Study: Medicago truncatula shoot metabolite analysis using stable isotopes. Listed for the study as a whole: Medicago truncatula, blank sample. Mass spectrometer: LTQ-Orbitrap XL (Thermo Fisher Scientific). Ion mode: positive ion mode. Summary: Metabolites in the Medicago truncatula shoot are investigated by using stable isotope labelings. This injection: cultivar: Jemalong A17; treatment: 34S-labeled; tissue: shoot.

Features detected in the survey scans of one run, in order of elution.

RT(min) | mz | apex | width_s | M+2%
5.78 | 1057.435 | 1.6e6 | 6 | -
5.78 | 969.400 | 1.6e6 | 6 | -
5.78 | 793.663 | 1.5e6 | 8 | -
5.78 | 969.734 | 1.4e6 | 6 | -
5.78 | 991.409 | 1.4e6 | 6 | -
5.78 | 133.067 | 1.3e6 | 8 | -
5.78 | 1057.769 | 1.3e6 | 6 | -
5.78 | 1013.417 | 1.2e6 | 6 | -
5.78 | 133.053 | 1.2e6 | 6 | -
5.78 | 749.310 | 1.2e6 | 6 | -
5.78 | 661.776 | 1.1e6 | 8 | -
5.78 | 793.997 | 1.1e6 | 6 | -
5.78 | 926.051 | 1.0e6 | 6 | -
5.78 | 793.830 | 9.4e5 | 8 | -
5.78 | 970.068 | 9.1e5 | 8 | -
5.78 | 1058.104 | 8.5e5 | 6 | -
5.78 | 727.803 | 7.8e5 | 8 | -
5.80 | 133.061 | 3.3e8 | 9 | 1
5.83 | 134.064 | 1.5e7 | 7 | 1
5.83 | 147.076 | 8.5e6 | 7 | -
5.83 | 133.064 | 1.5e6 | 10 | -
5.83 | 644.236 | 1.2e6 | 12 | -
5.83 | 710.263 | 8.3e5 | 12 | -
5.85 | 134.045 | 3.1e6 | 7 | -
5.85 | 578.210 | 1.5e6 | 7 | -
5.85 | 627.198 | 1.4e6 | 7 | -
5.85 | 265.118 | 1.1e6 | 6 | -
5.85 | 759.252 | 1.0e6 | 7 | -
5.85 | 495.145 | 9.0e5 | 10 | -
5.88 | 122.071 | 1.1e6 | 4 | -
5.90 | 279.130 | 2.6e6 | 8 | -
5.90 | 184.073 | 2.5e6 | 4 | -
5.90 | 148.080 | 2.0e6 | 8 | -
5.90 | 120.066 | 1.0e6 | 5 | -
5.90 | 144.048 | 7.3e5 | 5 | -
5.92 | 265.113 | 5.0e7 | 19 | 5
5.92 | 147.076 | 3.7e7 | 5 | 1
5.94 | 184.073 | 5.6e6 | 4 | -
5.97 | 189.135 | 4.2e6 | 10 | -
5.97 | 120.066 | 3.1e6 | 5 | -
